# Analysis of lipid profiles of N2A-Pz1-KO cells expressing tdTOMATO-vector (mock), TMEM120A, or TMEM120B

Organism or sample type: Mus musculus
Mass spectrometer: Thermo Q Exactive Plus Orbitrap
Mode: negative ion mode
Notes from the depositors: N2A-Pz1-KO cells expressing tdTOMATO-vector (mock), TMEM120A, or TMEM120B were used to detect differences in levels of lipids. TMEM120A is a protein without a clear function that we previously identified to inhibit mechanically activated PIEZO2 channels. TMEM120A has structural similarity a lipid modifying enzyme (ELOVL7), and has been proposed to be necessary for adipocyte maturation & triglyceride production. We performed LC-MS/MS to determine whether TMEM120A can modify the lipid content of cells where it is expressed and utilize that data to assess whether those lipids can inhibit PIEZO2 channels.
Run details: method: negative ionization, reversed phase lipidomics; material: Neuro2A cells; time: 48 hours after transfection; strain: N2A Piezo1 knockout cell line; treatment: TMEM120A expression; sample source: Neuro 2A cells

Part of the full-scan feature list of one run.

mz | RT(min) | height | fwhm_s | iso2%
828.4892 | 9.74 | 4.7e4 | 10 | -
980.5840 | 9.75 | 1.9e5 | 8 | -
522.2999 | 9.75 | 1.8e5 | 8 | -
478.6265 | 9.75 | 1.6e5 | 12 | -
1003.5801 | 9.75 | 1.5e5 | 6 | -
579.2212 | 9.75 | 9.2e4 | 11 | -
698.4258 | 9.75 | 7.9e4 | 8 | -
477.9657 | 9.75 | 7.5e4 | 11 | -
526.3039 | 9.75 | 7.4e4 | 6 | -
636.2826 | 9.75 | 6.2e4 | 10 | -
585.2999 | 9.76 | 1.6e5 | 16 | -
506.2883 | 9.76 | 9.7e4 | 10 | -
964.6432 | 9.76 | 6.1e4 | 6 | -
285.2433 | 9.76 | 5.4e4 | 5 | -
248.0799 | 9.76 | 5.3e4 | 8 | -
487.3438 | 9.76 | 5.1e4 | 5 | -
682.3943 | 9.76 | 4.9e4 | 27 | -
622.3125 | 9.77 | 7.6e4 | 17 | -
1164.6534 | 9.77 | 6.4e4 | 11 | -
277.1443 | 9.77 | 5.6e4 | 20 | -
979.5805 | 9.77 | 3.8e5 | 11 | -
477.9566 | 9.77 | 9.3e4 | 13 | -
519.2699 | 9.77 | 8.0e4 | 12 | -
229.9694 | 9.77 | 7.2e4 | 28 | -
1004.5833 | 9.77 | 6.9e4 | 7 | -
722.4256 | 9.77 | 5.5e4 | 18 | -
652.3544 | 9.77 | 5.3e4 | 10 | -
481.3016 | 9.78 | 3.9e5 | 13 | -
578.2190 | 9.78 | 3.1e5 | 11 | -
227.1288 | 9.78 | 2.5e5 | 12 | -
586.3436 | 9.78 | 2.3e5 | 12 | -
916.5707 | 9.78 | 1.1e5 | 10 | -
539.3542 | 9.78 | 4.9e4 | 11 | -
508.3041 | 9.78 | 4.6e4 | 7 | -
233.0453 | 9.79 | 7.9e4 | 12 | -
536.2518 | 9.79 | 7.8e4 | 24 | -
339.2538 | 9.79 | 4.9e4 | 4 | -
227.2016 | 9.80 | 3.2e5 | 9 | -
961.6570 | 9.80 | 9.9e4 | 7 | -
527.3544 | 9.80 | 7.7e4 | 6 | -
690.4356 | 9.80 | 7.6e4 | 5 | -
983.6502 | 9.80 | 6.1e4 | 9 | -
630.3776 | 9.81 | 3.8e5 | 11 | -
451.2825 | 9.81 | 1.5e5 | 11 | -
439.2734 | 9.81 | 9.0e4 | 7 | -
432.2458 | 9.81 | 5.1e4 | 10 | -
1061.7167 | 9.82 | 1.5e5 | 6 | -
1041.6518 | 9.82 | 9.7e4 | 8 | -
543.3407 | 9.82 | 6.1e4 | 13 | -
232.0488 | 9.82 | 5.3e4 | 24 | -
708.4467 | 9.82 | 4.9e4 | 4 | -
613.3355 | 9.82 | 4.7e4 | 8 | -
466.3191 | 9.83 | 1.2e5 | 5 | -
433.2419 | 9.83 | 1.1e5 | 9 | -
651.3509 | 9.83 | 1.0e5 | 13 | -
288.0305 | 9.83 | 9.6e4 | 8 | -
618.2889 | 9.83 | 9.4e4 | 10 | -
1143.7214 | 9.83 | 4.7e4 | 4 | -
510.3197 | 9.83 | 3.5e5 | 12 | -
466.3298 | 9.83 | 1.6e5 | 11 | -
643.3033 | 9.83 | 1.4e5 | 18 | -
1021.7227 | 9.83 | 5.9e4 | 9 | -
396.2598 | 9.83 | 4.9e4 | 8 | -
547.2837 | 9.83 | 4.8e4 | 7 | -
526.3510 | 9.84 | 2.1e5 | 13 | -
752.4741 | 9.84 | 1.2e5 | 12 | -
1062.7199 | 9.84 | 8.9e4 | 6 | -
713.4447 | 9.84 | 8.8e4 | 12 | -
226.1893 | 9.84 | 8.0e4 | 15 | -
1042.6556 | 9.84 | 7.0e4 | 8 | -
685.2015 | 9.84 | 5.6e4 | 6 | -
516.3221 | 9.84 | 5.5e4 | 13 | -
725.3072 | 9.84 | 5.5e4 | 10 | -
564.2749 | 9.84 | 4.7e4 | 8 | -
227.2016 | 9.86 | 3.5e5 | 4 | -
1033.6860 | 9.86 | 8.8e4 | 5 | -
315.2346 | 9.86 | 4.7e4 | 8 | -
712.4413 | 9.87 | 2.4e5 | 10 | -
576.3304 | 9.87 | 1.4e5 | 11 | -
724.3038 | 9.87 | 1.3e5 | 17 | -
388.2783 | 9.87 | 1.1e5 | 13 | -
806.3078 | 9.87 | 6.5e4 | 9 | -
628.2840 | 9.87 | 5.6e4 | 19 | -
436.2548 | 9.87 | 5.3e4 | 10 | -
333.2258 | 9.87 | 5.0e4 | 23 | -
419.2566 | 9.87 | 4.7e4 | 10 | -
647.5576 | 9.88 | 1.4e5 | 10 | -
451.3426 | 9.88 | 5.3e4 | 6 | -
236.0413 | 9.88 | 5.0e4 | 7 | -
327.2539 | 9.88 | 4.7e4 | 15 | -
437.2863 | 9.89 | 1.4e5 | 9 | -
778.4256 | 9.89 | 5.6e4 | 10 | -
239.0596 | 9.89 | 1.2e5 | 10 | -
273.1859 | 9.89 | 7.6e4 | 9 | -
1029.5955 | 9.89 | 6.0e4 | 6 | -
331.2103 | 9.89 | 5.4e4 | 6 | -
708.4466 | 9.89 | 5.1e4 | 8 | -
704.3741 | 9.90 | 1.3e5 | 14 | -
1007.6137 | 9.90 | 1.2e5 | 7 | -
602.3820 | 9.90 | 7.1e4 | 13 | -
786.3783 | 9.90 | 5.5e4 | 13 | -
600.3877 | 9.90 | 4.9e4 | 9 | -
1034.6893 | 9.90 | 4.6e4 | 9 | -
777.4215 | 9.91 | 1.3e5 | 11 | -
272.2311 | 9.91 | 8.8e4 | 12 | -
432.3695 | 9.91 | 6.9e4 | 14 | -
486.3795 | 9.91 | 6.6e4 | 6 | -
610.3127 | 9.92 | 2.2e5 | 12 | -
421.3170 | 9.92 | 1.7e5 | 9 | -
464.2864 | 9.92 | 9.7e4 | 18 | -
753.4777 | 9.92 | 6.1e4 | 5 | -
217.0030 | 9.93 | 3.7e5 | 30 | -
596.3563 | 9.93 | 6.4e4 | 11 | -
577.3337 | 9.93 | 4.7e4 | 12 | -
399.3227 | 9.94 | 9.3e4 | 10 | -
984.6174 | 9.94 | 5.1e4 | 8 | -
463.2829 | 9.95 | 3.2e5 | 16 | -
512.3353 | 9.96 | 3.4e5 | 11 | -
520.3017 | 9.96 | 2.1e5 | 11 | -
688.3823 | 9.96 | 8.1e4 | 15 | -
636.3495 | 9.96 | 6.8e4 | 19 | -
466.2940 | 9.97 | 1.5e5 | 7 | -
261.0242 | 9.97 | 5.7e4 | 57 | -
696.4094 | 9.98 | 1.8e5 | 11 | -
521.3049 | 9.98 | 6.9e4 | 11 | -
985.6663 | 9.99 | 8.5e4 | 6 | -
692.3169 | 9.99 | 6.0e4 | 13 | -
724.4415 | 9.99 | 5.1e4 | 11 | -
349.2416 | 10.00 | 8.0e4 | 12 | -
650.4400 | 10.02 | 4.8e4 | 11 | -
594.3773 | 10.02 | 3.8e5 | 15 | -
516.3092 | 10.02 | 3.0e5 | 13 | -
726.4573 | 10.03 | 7.1e4 | 12 | -
648.3857 | 10.04 | 2.8e5 | 12 | 9
602.3047 | 10.04 | 5.0e4 | 13 | -
552.3665 | 10.05 | 9.8e4 | 11 | -
785.4481 | 10.05 | 6.2e4 | 10 | -
812.3937 | 10.05 | 4.7e4 | 10 | -
641.4229 | 10.08 | 1.5e5 | 14 | -
730.3897 | 10.08 | 8.3e4 | 13 | -
309.2434 | 10.09 | 1.8e5 | 18 | -
462.2994 | 10.10 | 1.2e5 | 9 | -
507.3179 | 10.10 | 5.6e4 | 11 | -
771.4325 | 10.11 | 2.2e5 | 8 | -
750.3216 | 10.12 | 7.9e4 | 10 | -
668.3154 | 10.14 | 1.7e5 | 13 | -
772.4358 | 10.14 | 7.5e4 | 12 | -
439.2831 | 10.14 | 6.4e4 | 12 | -
580.3256 | 10.14 | 5.9e4 | 12 | -
587.3158 | 10.15 | 1.9e5 | 12 | -
358.2961 | 10.15 | 1.1e5 | 10 | -
546.3171 | 10.15 | 6.8e4 | 9 | -
682.3948 | 10.15 | 4.9e4 | 12 | -
223.0200 | 10.15 | 3.3e5 | 34 | -
389.2696 | 10.15 | 1.2e5 | 23 | -
375.2751 | 10.15 | 6.6e4 | 10 | -
710.4259 | 10.15 | 5.8e4 | 13 | -
467.3378 | 10.15 | 4.7e4 | 12 | -
825.4789 | 10.16 | 7.5e4 | 16 | -
795.2756 | 10.16 | 7.2e4 | 14 | -
538.3510 | 10.17 | 5.4e4 | 10 | -
698.2876 | 10.18 | 2.9e5 | 12 | -
300.2049 | 10.18 | 1.3e5 | 11 | -
594.3410 | 10.18 | 1.2e5 | 11 | -
757.3301 | 10.18 | 6.9e4 | 11 | -
681.2976 | 10.18 | 5.4e4 | 11 | -
461.2908 | 10.19 | 2.2e5 | 11 | -
671.2671 | 10.19 | 1.3e5 | 9 | 33
341.2695 | 10.19 | 7.4e4 | 13 | -
424.2913 | 10.21 | 1.5e5 | 16 | -
381.2046 | 10.21 | 5.5e4 | 10 | -
449.0417 | 10.21 | 5.3e4 | 13 | -
697.3193 | 10.21 | 2.2e5 | 11 | -
738.4563 | 10.21 | 8.3e4 | 17 | -
447.3326 | 10.21 | 7.0e4 | 17 | -
215.1288 | 10.21 | 6.4e4 | 12 | -
741.4760 | 10.21 | 5.8e4 | 10 | -
799.4633 | 10.22 | 1.0e5 | 10 | -
497.3246 | 10.22 | 5.4e4 | 16 | -
627.3514 | 10.23 | 1.1e5 | 11 | -
381.3373 | 10.23 | 7.9e4 | 12 | -
323.2202 | 10.24 | 7.6e4 | 11 | -
413.2907 | 10.25 | 3.1e5 | 14 | -
347.2416 | 10.25 | 1.7e5 | 10 | -
303.2348 | 10.26 | 7.1e4 | 11 | -
321.2046 | 10.26 | 5.4e4 | 13 | -
461.3119 | 10.26 | 5.3e4 | 13 | -
345.2259 | 10.27 | 1.2e5 | 11 | -
344.2295 | 10.27 | 6.4e4 | 10 | -
251.2016 | 10.28 | 3.9e5 | 22 | -
554.3253 | 10.28 | 3.8e5 | 14 | 7
553.3335 | 10.28 | 5.9e4 | 14 | -
1105.7448 | 10.28 | 1.6e5 | 8 | 28
554.3826 | 10.28 | 1.5e5 | 11 | -
508.3405 | 10.28 | 1.5e5 | 11 | -
346.2452 | 10.28 | 9.5e4 | 10 | -
1027.6758 | 10.28 | 8.0e4 | 6 | -
596.3561 | 10.28 | 5.7e4 | 13 | -
640.3361 | 10.28 | 5.2e4 | 10 | -
644.3930 | 10.29 | 1.3e5 | 10 | -
558.3332 | 10.29 | 1.2e5 | 11 | -
726.3971 | 10.29 | 7.2e4 | 11 | -
365.2695 | 10.29 | 5.1e4 | 12 | -
828.3882 | 10.30 | 1.7e5 | 10 | -
732.3689 | 10.30 | 5.5e4 | 10 | -
1187.7456 | 10.30 | 4.7e4 | 8 | -
568.3620 | 10.31 | 3.5e5 | 12 | -
438.2935 | 10.31 | 1.5e5 | 10 | -
585.3516 | 10.31 | 1.1e5 | 14 | -
650.3651 | 10.31 | 7.6e4 | 11 | -
433.3170 | 10.31 | 7.4e4 | 10 | -
817.4523 | 10.31 | 6.1e4 | 11 | -
910.3923 | 10.31 | 5.9e4 | 10 | -
265.0481 | 10.31 | 4.8e4 | 20 | -
746.3842 | 10.32 | 3.6e5 | 12 | -
585.3859 | 10.32 | 1.3e5 | 11 | -
382.2961 | 10.32 | 8.6e4 | 12 | -
724.4413 | 10.33 | 2.1e5 | 13 | -
632.3934 | 10.33 | 8.2e4 | 19 | -
552.3301 | 10.34 | 1.8e5 | 12 | -
275.2015 | 10.34 | 1.2e5 | 16 | -
569.3654 | 10.34 | 1.2e5 | 10 | -
560.3298 | 10.34 | 4.8e4 | 15 | -
489.3429 | 10.34 | 1.6e5 | 12 | -
391.2507 | 10.34 | 6.1e4 | 9 | -
206.0070 | 10.35 | 9.8e4 | 46 | -
239.0338 | 10.36 | 7.9e4 | 71 | -
653.3664 | 10.37 | 6.5e4 | 13 | -
564.3441 | 10.38 | 7.9e4 | 10 | -
495.3087 | 10.39 | 8.0e4 | 14 | -
766.4898 | 10.39 | 7.7e4 | 26 | -
604.3616 | 10.39 | 7.7e4 | 18 | -
435.3325 | 10.39 | 4.9e4 | 8 | -
578.3462 | 10.40 | 1.9e5 | 12 | -
1003.6762 | 10.40 | 1.1e5 | 7 | 19
401.2907 | 10.40 | 5.2e4 | 10 | -
563.3159 | 10.40 | 1.6e5 | 11 | -
692.4518 | 10.40 | 7.6e4 | 12 | -
726.3195 | 10.40 | 7.2e4 | 13 | -
217.0029 | 10.41 | 2.8e5 | 4 | -
644.3154 | 10.41 | 1.8e5 | 12 | -
740.4727 | 10.41 | 1.5e5 | 22 | -
452.3145 | 10.41 | 7.3e4 | 10 | -
387.0037 | 10.42 | 5.2e4 | 12 | -
1131.7596 | 10.42 | 4.9e4 | 14 | -
1029.6915 | 10.43 | 1.0e5 | 10 | -
384.3117 | 10.43 | 6.4e4 | 9 | -
261.0416 | 10.44 | 3.8e5 | 70 | -
342.2469 | 10.44 | 1.8e5 | 11 | -
260.0452 | 10.44 | 1.2e5 | 66 | -
518.3247 | 10.44 | 1.1e5 | 12 | -
579.3497 | 10.44 | 5.9e4 | 16 | -
483.3177 | 10.44 | 5.7e4 | 10 | -
773.4051 | 10.44 | 4.9e4 | 13 | -
836.4940 | 10.45 | 7.2e4 | 12 | -
690.3975 | 10.46 | 3.3e5 | 13 | 9
612.3280 | 10.46 | 1.2e5 | 11 | -
534.3560 | 10.46 | 5.6e4 | 10 | -
289.2191 | 10.47 | 3.5e5 | 11 | -
313.2383 | 10.47 | 1.6e5 | 11 | -
463.3063 | 10.47 | 1.6e5 | 10 | -
312.1791 | 10.47 | 4.6e4 | 10 | -
1111.6948 | 10.47 | 4.6e4 | 7 | -
332.2296 | 10.47 | 2.6e5 | 10 | -
433.3321 | 10.47 | 1.4e5 | 10 | -
772.4016 | 10.47 | 1.1e5 | 14 | -
287.2227 | 10.47 | 9.3e4 | 9 | -
532.3309 | 10.47 | 8.3e4 | 11 | -
323.1894 | 10.48 | 1.3e5 | 11 | -
288.2227 | 10.48 | 9.3e4 | 9 | -
217.0030 | 10.49 | 2.7e5 | 15 | -
238.0374 | 10.49 | 9.9e4 | 65 | -
584.3484 | 10.49 | 7.1e4 | 8 | -
285.2434 | 10.49 | 5.6e4 | 21 | -
391.2076 | 10.50 | 1.6e5 | 11 | -
291.2147 | 10.50 | 5.2e4 | 9 | -
854.4060 | 10.50 | 4.8e4 | 13 | -
403.3063 | 10.51 | 1.3e5 | 13 | -
466.3019 | 10.51 | 1.1e5 | 11 | -
439.2830 | 10.51 | 9.4e4 | 12 | -
252.0015 | 10.51 | 5.8e4 | 61 | -
618.3776 | 10.52 | 9.3e4 | 10 | -
473.2107 | 10.53 | 9.0e4 | 10 | -
825.4785 | 10.53 | 5.7e4 | 8 | -
523.3847 | 10.53 | 1.8e5 | 11 | -
434.2613 | 10.53 | 5.3e4 | 8 | -
407.2417 | 10.54 | 2.6e5 | 9 | -
383.2203 | 10.54 | 1.4e5 | 10 | -
303.2241 | 10.54 | 7.8e4 | 10 | -
493.3531 | 10.54 | 4.9e4 | 11 | -
365.2462 | 10.55 | 1.3e5 | 11 | 40
509.3333 | 10.55 | 8.2e4 | 13 | -
313.0784 | 10.55 | 7.2e4 | 10 | -
406.2453 | 10.56 | 1.4e5 | 10 | 44
435.2578 | 10.56 | 9.7e4 | 11 | -
1055.7065 | 10.56 | 5.8e4 | 8 | -
233.0452 | 10.56 | 5.2e4 | 4 | -
987.6452 | 10.56 | 4.8e4 | 16 | -
323.2590 | 10.57 | 5.4e4 | 12 | -
383.2417 | 10.58 | 1.9e5 | 12 | -
359.2202 | 10.58 | 1.4e5 | 13 | -
591.3025 | 10.58 | 4.7e4 | 18 | -
382.2453 | 10.59 | 9.3e4 | 13 | -
652.4193 | 10.60 | 9.1e4 | 10 | -
382.2961 | 10.60 | 7.6e4 | 11 | -
339.2346 | 10.60 | 5.7e4 | 11 | -
589.3313 | 10.61 | 2.7e5 | 15 | -
373.3070 | 10.61 | 2.7e5 | 13 | -
752.3370 | 10.61 | 1.4e5 | 12 | -
862.5095 | 10.61 | 5.9e4 | 10 | -
608.3577 | 10.61 | 5.2e4 | 10 | -
726.4575 | 10.62 | 5.4e4 | 8 | -
564.2837 | 10.63 | 6.7e4 | 11 | -
361.2572 | 10.63 | 5.3e4 | 15 | -
834.3388 | 10.63 | 5.0e4 | 12 | -
556.3409 | 10.64 | 2.2e5 | 13 | -
465.2985 | 10.64 | 1.0e5 | 14 | -
233.0297 | 10.64 | 7.5e4 | 40 | -
265.0300 | 10.64 | 4.8e4 | 37 | -
670.3308 | 10.65 | 3.0e5 | 15 | 10
650.3436 | 10.65 | 4.9e4 | 12 | -
265.2172 | 10.66 | 1.0e5 | 16 | -
1013.6606 | 10.66 | 7.8e4 | 10 | -
449.2492 | 10.66 | 6.7e4 | 6 | -
899.5082 | 10.66 | 6.3e4 | 14 | -
311.2050 | 10.66 | 9.5e4 | 12 | -
490.3464 | 10.67 | 4.6e4 | 12 | -
221.0239 | 10.68 | 1.6e5 | 5 | -
307.0412 | 10.68 | 7.1e4 | 61 | -
491.3140 | 10.68 | 5.9e4 | 12 | -
220.0274 | 10.69 | 1.9e5 | 3 | -
489.3430 | 10.70 | 1.3e5 | 12 | -
1015.7127 | 10.70 | 6.3e4 | 8 | -
207.9945 | 10.70 | 5.0e4 | 41 | -
636.3866 | 10.71 | 4.8e4 | 12 | -
544.3533 | 10.72 | 6.7e4 | 7 | -
732.4052 | 10.72 | 1.3e5 | 13 | -
479.2389 | 10.72 | 5.2e4 | 12 | -
494.3607 | 10.72 | 5.1e4 | 9 | -
630.4138 | 10.72 | 4.8e4 | 12 | -
439.3064 | 10.73 | 3.6e5 | 20 | -
624.3882 | 10.73 | 2.6e5 | 10 | -
634.4088 | 10.73 | 2.3e5 | 10 | -
554.3826 | 10.73 | 1.2e5 | 12 | -
814.4092 | 10.73 | 6.5e4 | 10 | -
264.0336 | 10.73 | 6.1e4 | 64 | -
494.3508 | 10.73 | 5.5e4 | 9 | -
321.2045 | 10.74 | 6.5e4 | 11 | -
644.4413 | 10.74 | 4.7e4 | 8 | -
217.0030 | 10.75 | 2.6e5 | 5 | -
299.2227 | 10.75 | 4.7e4 | 13 | -
220.0267 | 10.76 | 2.2e5 | 9 | -
678.4365 | 10.76 | 1.5e5 | 14 | -
418.2266 | 10.76 | 8.3e4 | 13 | -
571.3725 | 10.76 | 4.8e4 | 7 | -
314.2382 | 10.77 | 2.0e5 | 13 | 77
338.1947 | 10.77 | 9.7e4 | 15 | -
397.2359 | 10.77 | 9.0e4 | 13 | -
581.2293 | 10.77 | 8.7e4 | 12 | -
363.2206 | 10.77 | 5.6e4 | 14 | -
844.6087 | 10.77 | 4.8e4 | 10 | -
349.2050 | 10.78 | 3.4e5 | 13 | -
643.4384 | 10.78 | 1.8e5 | 12 | -
609.5102 | 10.78 | 8.7e4 | 6 | -
752.4743 | 10.78 | 7.1e4 | 10 | -
311.1754 | 10.78 | 6.9e4 | 12 | -
733.4086 | 10.78 | 5.6e4 | 13 | -
596.3929 | 10.79 | 1.2e5 | 10 | -
762.6043 | 10.79 | 8.4e4 | 9 | -
693.4308 | 10.79 | 5.2e4 | 3 | -
499.2263 | 10.79 | 2.2e5 | 13 | -
401.2907 | 10.79 | 7.7e4 | 11 | -
477.3219 | 10.79 | 5.0e4 | 12 | -
391.2619 | 10.80 | 1.6e5 | 10 | 39
643.5515 | 10.80 | 1.2e5 | 5 | -
357.2489 | 10.80 | 1.1e5 | 11 | -
389.3270 | 10.80 | 9.8e4 | 8 | -
473.2823 | 10.80 | 6.7e4 | 8 | -
208.9909 | 10.80 | 6.7e4 | 94 | -
350.2085 | 10.81 | 6.0e4 | 12 | -
452.3226 | 10.81 | 5.3e4 | 8 | -
507.4414 | 10.82 | 1.2e5 | 10 | -
393.2120 | 10.82 | 8.3e4 | 13 | -
511.3636 | 10.82 | 7.1e4 | 10 | -
529.4233 | 10.82 | 6.9e4 | 11 | -
429.3379 | 10.82 | 5.6e4 | 10 | -
227.0540 | 10.83 | 3.1e5 | 2 | -
425.3037 | 10.83 | 2.0e5 | 9 | 26
369.2453 | 10.83 | 6.2e4 | 9 | -
547.3068 | 10.83 | 5.9e4 | 10 | -
217.0030 | 10.84 | 2.7e5 | 9 | -
451.3545 | 10.84 | 2.0e5 | 10 | 10
427.3540 | 10.84 | 5.6e4 | 12 | -
663.2322 | 10.85 | 4.9e4 | 7 | -
548.3328 | 10.85 | 2.3e5 | 11 | -
399.3227 | 10.85 | 7.3e4 | 9 | -
622.4090 | 10.85 | 5.3e4 | 10 | -
740.5089 | 10.86 | 2.7e5 | 11 | -
305.0486 | 10.86 | 1.0e5 | 65 | -
696.3483 | 10.86 | 4.9e4 | 11 | -
